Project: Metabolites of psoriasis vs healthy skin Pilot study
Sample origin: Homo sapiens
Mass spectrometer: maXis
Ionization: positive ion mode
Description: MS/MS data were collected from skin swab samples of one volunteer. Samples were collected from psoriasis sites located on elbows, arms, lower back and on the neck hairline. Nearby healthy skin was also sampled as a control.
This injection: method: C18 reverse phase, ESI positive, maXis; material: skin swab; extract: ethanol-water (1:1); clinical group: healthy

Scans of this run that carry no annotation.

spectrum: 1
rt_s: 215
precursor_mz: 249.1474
msms:
  84.0458: 12
  119.0869: 13
  147.0797: 9
  152.9794: 9
  153.0015: 11
  155.1037: 13
  207.1133: 3
  213.0372: 10
  221.1268: 15
  230.0962: 19
  249.1468: 100

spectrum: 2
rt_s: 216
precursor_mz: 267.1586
msms:
  85.0622: 56
  95.0863: 49
  99.1157: 28
  140.0770: 35
  146.0737: 31
  153.0925: 28
  191.1446: 46
  192.1176: 38
  201.0390: 27
  208.0700: 30
  221.0913: 37
  221.1179: 34
  221.1495: 42
  223.0940: 37
  227.0247: 28
  231.1317: 28
  233.1429: 20
  233.1891: 43
  249.0906: 55
  249.1189: 32
  251.1184: 30
  267.1556: 100

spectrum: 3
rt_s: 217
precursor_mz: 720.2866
msms:
  135.0433: 17
  181.0477: 100
  199.0932: 18
  200.0677: 16
  204.0890: 16
  233.0762: 15
  281.1337: 17
  318.1891: 23
  325.1343: 15
  325.1595: 16
  327.1161: 21
  340.9436: 15
  343.1689: 18
  351.1797: 15
  391.2047: 16
  395.1662: 15
  462.3211: 16
  493.1367: 18
  554.2300: 17
  585.2554: 16
  587.2192: 16
  609.1218: 18

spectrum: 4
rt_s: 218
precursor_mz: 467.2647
msms:
  102.0886: 33
  125.1030: 45
  147.0773: 36
  157.0857: 34
  195.1382: 35
  207.1161: 38
  223.1088: 34
  241.1480: 36
  245.0721: 38
  245.1468: 39
  265.1093: 34
  295.1537: 34
  301.1435: 34
  352.2234: 39
  359.1745: 32
  378.1356: 34
  406.3486: 37
  409.2270: 33
  412.2164: 34
  412.2769: 35
  419.1960: 35
  467.2593: 100

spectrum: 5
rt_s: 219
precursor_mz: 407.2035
msms:
  101.0607: 18
  107.0505: 21
  141.0928: 19
  145.0567: 20
  165.0987: 21
  193.1246: 28
  197.1149: 20
  199.1296: 28
  203.1103: 20
  209.0863: 23
  217.1539: 18
  229.1352: 19
  243.1154: 19
  247.0929: 22
  251.1279: 20
  253.1101: 19
  291.1713: 19
  325.2525: 18
  356.0618: 21
  392.1723: 21
  405.1870: 23
  407.2021: 100

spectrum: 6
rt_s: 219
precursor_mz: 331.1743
msms:
  89.0236: 29
  99.0405: 36
  105.0341: 32
  123.0828: 23
  125.0919: 25
  149.0592: 100
  162.9803: 25
  169.0946: 26
  189.1067: 33
  193.1273: 37
  223.1296: 27
  237.1454: 25
  237.1698: 22
  242.9573: 32
  245.0441: 29
  250.1050: 25
  251.1247: 26
  289.1091: 31
  291.2357: 25
  313.1573: 27
  315.1860: 24
  329.1794: 27

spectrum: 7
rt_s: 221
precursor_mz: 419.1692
msms:
  111.0885: 62
  112.0944: 49
  125.0586: 44
  128.0778: 51
  133.0683: 48
  166.0861: 55
  167.0711: 100
  178.1652: 45
  195.1049: 53
  205.0854: 63
  217.1422: 57
  258.0936: 48
  261.1751: 53
  265.1093: 50
  299.1013: 48
  315.0883: 54
  315.1607: 45
  383.1477: 95
  384.1707: 45
  401.1602: 75
  403.2275: 77
  403.2495: 52

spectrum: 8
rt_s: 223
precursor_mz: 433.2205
msms:
  107.0503: 69
  108.0516: 38
  131.0503: 34
  133.0529: 35
  149.0979: 38
  158.0739: 36
  162.1008: 34
  167.0705: 57
  174.1231: 36
  187.1140: 40
  199.1089: 60
  201.1121: 37
  204.0718: 41
  233.0942: 34
  235.0949: 34
  237.1514: 36
  307.1704: 100
  308.1748: 36
  349.1745: 35
  361.1754: 56
  380.1909: 36
  433.2148: 55

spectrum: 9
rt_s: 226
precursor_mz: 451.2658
msms:
  123.1187: 16
  161.0975: 17
  173.0754: 14
  182.0603: 19
  187.1163: 14
  209.1495: 15
  217.1246: 16
  229.1171: 15
  237.1208: 18
  245.1449: 19
  254.1105: 15
  270.9512: 16
  297.1001: 16
  335.1797: 14
  337.1000: 17
  360.1132: 16
  384.1122: 22
  387.2119: 15
  392.2077: 15
  401.1518: 14
  449.2451: 29
  451.2681: 100

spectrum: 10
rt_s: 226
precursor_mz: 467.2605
msms:
  119.0890: 27
  143.1071: 24
  153.0973: 23
  166.0937: 29
  188.0992: 29
  199.1407: 27
  203.1046: 26
  232.1295: 32
  275.0767: 28
  301.1192: 37
  324.6682: 29
  351.1757: 24
  369.1705: 24
  384.0419: 24
  413.0764: 27
  434.0552: 24
  447.2038: 25
  448.2535: 30
  449.2445: 32
  460.2457: 31
  465.2452: 38
  467.2600: 100

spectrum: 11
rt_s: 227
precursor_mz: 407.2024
msms:
  119.0825: 44
  123.0392: 45
  127.0830: 46
  137.0628: 48
  140.0816: 52
  141.0526: 48
  151.0797: 55
  153.1761: 65
  205.0869: 44
  205.1116: 42
  214.9710: 43
  216.1706: 44
  222.1210: 45
  234.1251: 50
  245.1405: 78
  264.9765: 43
  276.3277: 45
  353.2613: 42
  389.0996: 53
  392.2430: 47
  405.1992: 49
  407.2053: 100

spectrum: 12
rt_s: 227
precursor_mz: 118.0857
msms:
  101.0067: 4
  118.0868: 100

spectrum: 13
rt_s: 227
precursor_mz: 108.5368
msms:
  98.0104: 51
  98.5132: 100
  100.3007: 21
  105.0157: 45
  107.0196: 44

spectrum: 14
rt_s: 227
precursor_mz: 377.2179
msms:
  105.0687: 50
  121.0648: 74
  143.1023: 47
  143.1237: 58
  149.0584: 52
  177.0576: 47
  181.0825: 59
  182.0898: 48
  185.0958: 64
  189.0738: 52
  208.1444: 60
  209.0891: 47
  223.8576: 50
  237.1085: 54
  245.1371: 54
  246.1468: 43
  277.1711: 44
  339.2605: 63
  341.1920: 100
  343.2045: 59
  360.2112: 44
  375.6963: 46

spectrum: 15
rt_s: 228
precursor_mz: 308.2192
msms:
  95.0863: 24
  100.0441: 28
  102.8976: 27
  119.0825: 24
  135.0478: 32
  137.0582: 25
  152.9990: 34
  161.0622: 40
  179.1030: 35
  179.1350: 76
  195.0299: 35
  197.0870: 34
  220.1670: 28
  255.1659: 42
  262.2133: 31
  263.2191: 25
  273.1678: 33
  280.0979: 30
  289.1356: 27
  290.2116: 35
  291.2125: 55
  308.2192: 100

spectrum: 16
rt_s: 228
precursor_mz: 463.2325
msms:
  95.0844: 42
  132.1183: 45
  162.0679: 51
  173.0650: 63
  187.1118: 49
  197.1149: 42
  202.1057: 46
  237.1124: 42
  263.1300: 58
  275.1196: 50
  305.1565: 79
  339.6781: 43
  343.2340: 49
  349.1740: 60
  350.1781: 50
  351.1534: 42
  372.1789: 54
  399.3064: 43
  409.2051: 65
  431.2270: 77
  461.2713: 74
  463.2363: 100

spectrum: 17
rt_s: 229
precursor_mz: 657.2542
msms:
  128.0755: 10
  175.0767: 9
  181.0489: 100
  181.0775: 9
  182.0512: 18
  199.0426: 10
  200.0676: 11
  221.0882: 12
  277.0983: 9
  283.0879: 11
  302.0929: 10
  325.0962: 11
  335.1465: 11
  343.0987: 11
  365.1595: 12
  383.2282: 10
  384.1082: 10
  433.3597: 11
  443.2818: 12
  445.1654: 9
  474.1848: 9
  606.2741: 9

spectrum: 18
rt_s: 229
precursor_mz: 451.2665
msms:
  99.0464: 26
  109.0674: 25
  123.0415: 25
  123.0832: 34
  149.0584: 28
  155.1111: 27
  167.0688: 27
  185.1148: 25
  207.0703: 24
  209.1581: 23
  219.1210: 24
  245.1445: 27
  249.1533: 25
  287.1552: 24
  288.1828: 29
  355.2219: 24
  401.2354: 27
  431.2231: 37
  432.2596: 25
  433.2604: 34
  435.2406: 31
  449.2450: 100

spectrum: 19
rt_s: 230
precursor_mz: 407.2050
msms:
  107.0875: 57
  109.0632: 67
  125.0608: 59
  125.0963: 64
  127.0763: 59
  145.1021: 67
  154.0310: 63
  172.2004: 69
  174.0785: 58
  178.1333: 57
  185.0958: 80
  206.0903: 67
  227.1205: 75
  227.1774: 65
  231.0137: 65
  245.1419: 100
  275.1658: 58
  299.0977: 90
  331.0864: 73
  332.1290: 85
  352.0667: 70
  381.0364: 62

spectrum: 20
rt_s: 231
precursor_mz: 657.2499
msms:
  93.0675: 35
  137.0581: 37
  169.1255: 45
  181.0460: 57
  181.0798: 35
  184.0726: 100
  200.0591: 35
  233.0820: 35
  245.0532: 37
  250.0703: 38
  297.1342: 37
  316.1601: 35
  343.1307: 58
  359.1027: 40
  369.1780: 43
  385.1997: 35
  393.1371: 43
  415.1212: 42
  456.1180: 35
  487.1813: 35
  491.1648: 44
  613.5497: 40

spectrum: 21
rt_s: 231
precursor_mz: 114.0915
msms:
  82.5381: 7
  93.3688: 17
  114.0914: 100

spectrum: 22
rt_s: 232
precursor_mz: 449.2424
msms:
  80.9456: 37
  97.1052: 56
  125.1008: 50
  139.0730: 38
  152.0807: 44
  205.1296: 41
  206.9673: 39
  227.1264: 83
  233.0790: 44
  245.1062: 38
  245.1384: 80
  245.1809: 42
  249.1438: 42
  261.1300: 37
  261.1685: 51
  287.1530: 72
  344.7383: 48
  403.1330: 42
  415.2651: 48
  429.2147: 40
  431.2239: 100
  433.2552: 63

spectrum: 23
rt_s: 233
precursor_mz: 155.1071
msms:
  85.0299: 41
  93.0691: 23
  95.0845: 56
  95.9509: 7
  96.0914: 14
  99.0464: 10
  99.0818: 16
  109.1021: 29
  113.9630: 15
  119.0782: 13
  119.0978: 21
  127.1189: 15
  133.0500: 16
  137.0942: 44
  137.1141: 14
  138.0982: 10
  145.0399: 17
  145.0615: 16
  148.0311: 17
  155.1087: 100

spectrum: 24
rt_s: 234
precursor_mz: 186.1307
msms:
  101.0228: 10
  122.1061: 30
  123.0834: 53
  127.0921: 39
  133.9780: 35
  163.1181: 57
  164.1193: 70
  167.1099: 43
  181.1245: 100
  182.1247: 30
  186.1316: 34

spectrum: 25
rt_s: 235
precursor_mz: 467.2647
msms:
  139.0717: 45
  149.1046: 46
  177.0895: 54
  192.1065: 48
  195.0633: 46
  207.1419: 54
  210.1138: 44
  225.0729: 46
  237.0076: 45
  245.1406: 100
  253.0785: 45
  267.1589: 42
  267.2304: 46
  273.1251: 44
  282.1979: 52
  341.1234: 42
  351.1722: 43
  430.2617: 43
  449.2562: 42
  463.8397: 43
  465.2401: 82
  465.2716: 85

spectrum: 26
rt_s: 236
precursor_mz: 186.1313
msms:
  86.9445: 40
  93.0369: 37
  97.0484: 53
  99.1236: 30
  123.1121: 39
  125.0608: 43
  129.0968: 26
  132.9744: 45
  157.1231: 52
  157.9665: 16
  158.1690: 27
  163.1174: 53
  164.1116: 22
  164.1295: 20
  168.0802: 48
  171.1378: 36
  181.1219: 100
  186.1275: 49

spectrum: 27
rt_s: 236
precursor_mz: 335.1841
msms:
  80.9475: 25
  107.0505: 25
  109.1006: 28
  123.0465: 27
  149.1313: 22
  157.0982: 17
  167.0714: 16
  177.0921: 22
  181.1415: 27
  209.1553: 25
  210.1311: 25
  242.1431: 21
  263.1257: 27
  280.0747: 21
  293.1387: 19
  293.8948: 25
  299.1494: 21
  303.0647: 16
  304.1836: 19
  313.0926: 16
  317.1685: 16
  335.1840: 100

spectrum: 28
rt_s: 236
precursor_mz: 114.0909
msms:
  95.0437: 22
  114.0911: 100

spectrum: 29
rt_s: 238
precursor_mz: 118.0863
msms:
  100.0759: 14
  118.0861: 100

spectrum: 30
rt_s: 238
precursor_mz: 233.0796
msms:
  110.8707: 33
  151.1115: 21
  167.0714: 29
  169.1204: 24
  173.0807: 26
  181.1522: 7
  190.0620: 16
  193.1080: 45
  203.0735: 30
  210.0994: 34
  217.1094: 54
  231.0712: 14
  233.0784: 100

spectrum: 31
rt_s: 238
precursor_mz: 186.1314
msms:
  145.1094: 23
  159.1129: 29
  163.1111: 100
  164.1142: 39
  167.1035: 43
  172.9866: 57
  181.1224: 48
  186.1312: 48

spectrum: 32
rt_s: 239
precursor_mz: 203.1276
msms:
  93.0694: 40
  97.0817: 36
  97.0974: 49
  111.0767: 91
  123.0724: 29
  139.0750: 39
  139.1116: 36
  156.1403: 56
  157.0882: 44
  157.1220: 36
  164.0072: 40
  178.9887: 39
  179.0924: 50
  190.0839: 56
  193.1025: 50
  203.1256: 100

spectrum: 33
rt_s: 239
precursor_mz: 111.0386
msms:
  81.5208: 31
  87.0057: 31
  98.5106: 100
  99.5277: 35

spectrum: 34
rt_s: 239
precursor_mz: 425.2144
msms:
  85.0292: 84
  95.0863: 65
  99.0444: 61
  126.1012: 69
  133.0890: 64
  149.0948: 67
  164.0887: 68
  167.1048: 59
  180.0808: 86
  191.0801: 74
  200.1014: 61
  202.1058: 63
  205.1212: 80
  217.1422: 58
  249.1470: 69
  283.1638: 69
  286.6872: 65
  311.2731: 77
  388.2415: 92
  405.2554: 83
  423.2538: 73
  425.2160: 100

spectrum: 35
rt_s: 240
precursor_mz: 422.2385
msms:
  91.0514: 36
  123.0790: 34
  151.0357: 43
  171.0987: 40
  175.0951: 43
  184.0803: 36
  189.1111: 38
  199.0959: 34
  209.0788: 40
  213.1129: 39
  215.1402: 47
  217.1060: 36
  217.1430: 37
  218.1511: 39
  225.2638: 38
  243.1163: 40
  243.1588: 68
  342.2698: 38
  349.1931: 36
  385.2176: 57
  387.2061: 100
  399.1635: 35

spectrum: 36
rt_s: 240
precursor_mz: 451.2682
msms:
  89.0592: 32
  121.0408: 48
  125.1186: 42
  133.0867: 41
  137.0535: 32
  145.0662: 41
  145.0998: 43
  171.1039: 32
  171.1221: 39
  181.0612: 44
  189.1324: 43
  197.0340: 32
  213.1127: 34
  217.1481: 34
  238.0033: 35
  296.8946: 34
  333.2145: 36
  335.1793: 47
  385.2429: 33
  433.2512: 39
  449.2008: 35
  449.2525: 100

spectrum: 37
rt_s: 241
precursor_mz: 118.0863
msms:
  108.9511: 22
  118.0863: 100

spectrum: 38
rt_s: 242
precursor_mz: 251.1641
msms:
  83.0826: 38
  99.0463: 70
  99.0800: 50
  101.0607: 68
  137.1000: 68
  143.0856: 26
  149.0947: 70
  151.1187: 62
  158.8045: 32
  161.1328: 80
  170.0834: 78
  191.0250: 59
  197.0450: 49
  199.1182: 100
  206.1501: 88
  215.1488: 42
  232.9848: 53
  233.1518: 54
  236.0933: 57

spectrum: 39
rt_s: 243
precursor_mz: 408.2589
msms:
  91.0532: 44
  109.0631: 34
  111.0770: 43
  119.0846: 30
  129.0951: 43
  140.1403: 30
  149.0534: 32
  159.1178: 29
  171.0978: 34
  179.1055: 31
  180.0406: 33
  181.0503: 30
  203.1243: 32
  215.1779: 32
  243.8844: 30
  245.1372: 50
  271.1506: 29
  302.1410: 31
  319.2000: 29
  373.2163: 100
  374.2238: 56
  375.1837: 33

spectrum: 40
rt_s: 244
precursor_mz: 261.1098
msms:
  99.0860: 6
  107.0875: 10
  110.9188: 6
  153.0949: 6
  167.0996: 5
  182.1917: 12
  207.0761: 13
  207.1361: 3
  207.1791: 4
  209.1581: 4
  225.0401: 4
  225.1176: 7
  225.1534: 11
  226.1538: 7
  227.1624: 9
  227.2313: 6
  242.0946: 14
  243.1587: 10
  261.1115: 100

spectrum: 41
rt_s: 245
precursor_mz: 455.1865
msms:
  105.9979: 10
  123.1319: 11
  134.0194: 10
  143.0904: 11
  149.0997: 12
  151.0714: 14
  162.0679: 15
  209.1208: 11
  237.1453: 11
  255.0589: 11
  259.1741: 12
  264.9733: 13
  268.1476: 10
  276.1428: 12
  300.1404: 14
  323.1870: 13
  424.1230: 11
  441.2542: 12
  452.2654: 10
  453.1807: 11
  453.2744: 36
  455.1901: 100

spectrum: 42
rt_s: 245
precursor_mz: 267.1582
msms:
  85.1025: 100
  126.0632: 37
  133.0954: 39
  137.0954: 51
  147.1158: 25
  149.1312: 58
  152.0758: 48
  167.1047: 30
  173.0493: 43
  173.1304: 50
  179.0445: 26
  189.1477: 32
  191.1076: 46
  191.1405: 36
  195.1493: 57
  206.1217: 52
  224.1612: 38
  226.9797: 42
  234.0969: 68
  235.1261: 40
  256.0918: 46
  265.1416: 48

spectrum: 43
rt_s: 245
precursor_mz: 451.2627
msms:
  119.0825: 48
  153.0900: 54
  155.0695: 68
  156.0782: 48
  174.0770: 41
  193.1162: 42
  251.1246: 45
  262.1429: 43
  275.1497: 43
  275.2152: 42
  290.1646: 43
  309.2176: 44
  335.1743: 41
  393.2307: 54
  405.2633: 46
  432.9791: 41
  433.2057: 100
  433.2554: 42
  435.1287: 46
  449.2205: 93
  449.2377: 66
  449.2530: 57

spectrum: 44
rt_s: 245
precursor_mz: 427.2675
msms:
  99.0446: 47
  114.0922: 26
  133.1027: 26
  151.0748: 24
  152.0366: 38
  167.0020: 25
  171.1013: 25
  171.1195: 33
  173.0780: 28
  175.1167: 31
  229.1568: 27
  236.0781: 25
  250.1584: 39
  279.1638: 27
  289.2274: 25
  292.1218: 34
  296.1449: 26
  370.2408: 29
  377.2237: 27
  395.2371: 25
  425.2571: 27
  427.2701: 100

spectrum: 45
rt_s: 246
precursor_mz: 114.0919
msms:
  96.0815: 17
  96.9584: 27
  114.0922: 100

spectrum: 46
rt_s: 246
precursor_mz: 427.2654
msms:
  95.0495: 51
  118.0890: 47
  119.0479: 55
  125.0986: 46
  135.1149: 41
  143.0715: 43
  175.0768: 45
  175.1189: 43
  177.1266: 49
  199.1500: 42
  203.1133: 52
  227.0765: 47
  249.1911: 50
  256.1556: 47
  257.1365: 42
  269.1448: 56
  281.1904: 50
  291.1511: 42
  390.1909: 49
  390.2341: 45
  395.2398: 44
  427.2691: 100

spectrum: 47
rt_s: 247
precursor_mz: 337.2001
msms:
  106.0758: 16
  121.1043: 19
  123.0460: 12
  125.0920: 15
  147.0870: 19
  161.0724: 13
  167.0660: 17
  177.0710: 12
  189.0904: 12
  203.0453: 13
  221.0293: 22
  236.0080: 18
  248.0908: 15
  261.0788: 13
  265.1742: 16
  291.1511: 14
  292.9448: 16
  311.7188: 13
  321.1249: 21
  321.1679: 17
  335.2377: 15
  337.1966: 100

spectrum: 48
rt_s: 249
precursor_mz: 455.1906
msms:
  111.0800: 10
  113.0921: 9
  124.0823: 10
  137.0628: 9
  140.0675: 10
  145.1021: 10
  183.1025: 9
  201.1263: 11
  209.0776: 12
  218.1217: 11
  267.0841: 10
  267.1393: 10
  313.0889: 9
  326.0811: 10
  336.1857: 10
  360.8190: 9
  367.2594: 9
  414.6577: 11
  451.9585: 15
  453.2057: 15
  453.2679: 15
  455.1911: 100

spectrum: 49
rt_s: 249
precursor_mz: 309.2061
msms:
  97.1052: 43
  125.0986: 46
  127.0763: 65
  131.0852: 54
  133.1027: 42
  139.1139: 61
  140.0745: 49
  187.1108: 46
  191.1818: 46
  210.2002: 49
  217.1359: 51
  223.1332: 44
  227.1615: 55
  230.1142: 59
  237.0841: 49
  246.1457: 48
  260.1512: 48
  263.2029: 56
  273.1924: 71
  275.1262: 50
  307.1898: 64
  309.2085: 100

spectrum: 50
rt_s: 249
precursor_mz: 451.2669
msms:
  125.0563: 24
  135.0755: 20
  140.0745: 25
  151.1066: 24
  155.0722: 40
  165.0858: 20
  167.1047: 24
  207.1333: 21
  265.1060: 21
  335.1806: 33
  338.1812: 21
  376.2090: 22
  385.1336: 21
  410.6960: 25
  415.1396: 25
  415.2368: 27
  431.2581: 31
  433.2053: 62
  435.2657: 25
  449.2198: 38
  449.2552: 31
  451.2642: 100

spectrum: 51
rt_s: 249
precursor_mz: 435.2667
msms:
  125.0977: 98
  135.0778: 40
  191.0746: 37
  213.1109: 82
  221.1119: 34
  227.1308: 100
  231.1186: 63
  233.0608: 34
  245.1062: 41
  245.1345: 65
  246.1469: 34
  249.1093: 35
  255.1605: 38
  267.0386: 46
  273.0725: 34
  383.2118: 41
  385.2584: 34
  400.2444: 41
  401.2147: 66
  402.2176: 40
  424.1148: 35
  433.2100: 59

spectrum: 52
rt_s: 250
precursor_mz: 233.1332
msms:
  91.0533: 21
  92.0557: 19
  117.0723: 16
  129.0685: 13
  141.0738: 10
  169.1048: 12
  183.0648: 14
  189.0655: 11
  191.0891: 10
  203.0847: 14
  203.1073: 12
  204.0920: 15
  204.1626: 12
  205.1017: 13
  205.1409: 14
  209.0373: 11
  216.0903: 16
  217.1009: 20
  218.1070: 13
  219.1180: 13
  229.0869: 17
  233.1339: 100

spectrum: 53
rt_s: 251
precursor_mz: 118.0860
msms:
  89.6718: 21
  118.0861: 100

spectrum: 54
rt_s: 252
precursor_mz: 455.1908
msms:
  111.0842: 4
  194.1259: 5
  212.1299: 5
  215.0964: 5
  220.1021: 5
  231.0530: 5
  241.0800: 5
  250.1112: 5
  251.1340: 5
  259.1357: 5
  261.1107: 5
  278.0985: 5
  303.0887: 5
  321.1816: 5
  358.0714: 5
  388.1160: 5
  400.1529: 5
  421.2762: 5
  429.1694: 5
  439.2478: 5
  453.2054: 25
  455.1910: 100

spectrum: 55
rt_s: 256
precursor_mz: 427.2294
msms:
  95.0825: 14
  113.0964: 15
  127.0764: 14
  139.0366: 13
  160.0547: 17
  165.0527: 13
  178.1201: 17
  207.1334: 13
  210.0792: 17
  211.0957: 14
  213.1185: 15
  249.0900: 15
  257.1619: 22
  265.1417: 14
  275.1659: 15
  285.0873: 15
  293.2000: 17
  364.7077: 16
  367.1266: 15
  377.2664: 13
  425.2277: 15
  427.2327: 100

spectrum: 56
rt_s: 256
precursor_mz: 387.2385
msms:
  83.0881: 79
  97.0622: 76
  97.0974: 70
  111.0424: 89
  123.1143: 73
  137.0606: 76
  153.1024: 86
  155.1073: 70
  167.1459: 72
  179.1244: 96
  183.0999: 79
  204.0748: 89
  209.0748: 81
  209.1486: 68
  213.0807: 70
  253.1734: 81
  265.1255: 72
  273.0890: 72
  278.0987: 77
  310.2498: 72
  351.2393: 70
  385.2564: 100

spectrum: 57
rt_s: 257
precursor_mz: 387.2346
msms:
  97.1052: 95
  131.0829: 94
  135.0847: 71
  171.1039: 67
  189.1203: 72
  193.1549: 82
  195.1382: 75
  207.1046: 69
  214.1266: 69
  219.1387: 65
  221.1710: 73
  229.0659: 70
  259.1645: 71
  263.0771: 64
  275.0866: 66
  301.1020: 70
  333.2095: 67
  350.1743: 72
  353.2277: 73
  367.2251: 100
  368.2505: 76
  371.6689: 77

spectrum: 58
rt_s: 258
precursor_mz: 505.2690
msms:
  97.1032: 53
  135.0778: 60
  140.0698: 50
  163.1115: 75
  167.1047: 49
  191.1020: 52
  219.1299: 55
  239.0748: 46
  245.1405: 54
  256.0726: 58
  270.8300: 49
  281.1474: 47
  300.1610: 52
  301.1951: 53
  308.1243: 46
  317.1542: 58
  386.2384: 55
  407.1784: 49
  488.2747: 53
  489.2855: 56
  502.2455: 54
  503.2541: 100

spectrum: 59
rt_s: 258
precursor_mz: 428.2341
msms:
  107.0854: 22
  109.0964: 20
  140.0675: 18
  153.0875: 19
  165.0909: 22
  167.0985: 28
  171.0831: 21
  185.1147: 20
  206.1245: 23
  219.0533: 29
  241.1448: 19
  251.2034: 21
  267.1685: 23
  301.0985: 19
  314.0710: 23
  316.2273: 29
  330.1646: 21
  386.1407: 20
  395.2397: 25
  411.2723: 27
  418.4188: 21
  428.2366: 100

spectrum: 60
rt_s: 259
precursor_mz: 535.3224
msms:
  123.0811: 26
  140.0698: 27
  160.9133: 31
  163.1071: 26
  176.1119: 31
  179.1189: 33
  207.1761: 27
  207.9982: 27
  227.1296: 32
  255.1858: 26
  299.2042: 27
  339.0847: 39
  349.1520: 27
  351.1570: 26
  355.0832: 27
  382.1353: 27
  393.2240: 33
  477.2850: 31
  482.4803: 28
  508.2063: 27
  533.2634: 63
  535.3225: 100

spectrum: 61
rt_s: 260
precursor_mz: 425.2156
msms:
  157.0857: 43
  163.1122: 39
  165.1318: 41
  170.1249: 35
  173.1094: 45
  179.0844: 40
  193.1190: 40
  208.1043: 38
  217.1451: 35
  251.1246: 41
  263.0675: 36
  277.1876: 40
  287.1620: 36
  292.2101: 44
  305.0057: 49
  359.1772: 50
  367.1147: 35
  388.2375: 38
  392.2195: 45
  400.1172: 36
  423.2356: 72
  425.2201: 100

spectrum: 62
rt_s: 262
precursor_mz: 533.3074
msms:
  107.0875: 72
  111.0842: 47
  114.0348: 51
  142.0200: 46
  142.0981: 53
  177.1185: 46
  190.0619: 43
  226.1269: 46
  227.1271: 100
  229.0720: 56
  236.0964: 50
  249.1313: 46
  271.1213: 53
  279.0873: 62
  285.1610: 44
  295.1468: 91
  301.1503: 61
  311.2379: 62
  349.2078: 52
  422.2663: 47
  475.2157: 65
  508.0271: 58

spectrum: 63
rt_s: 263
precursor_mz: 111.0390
msms:
  87.0038: 72
  88.0229: 81
  92.8834: 9
  99.0111: 93
  111.0402: 100
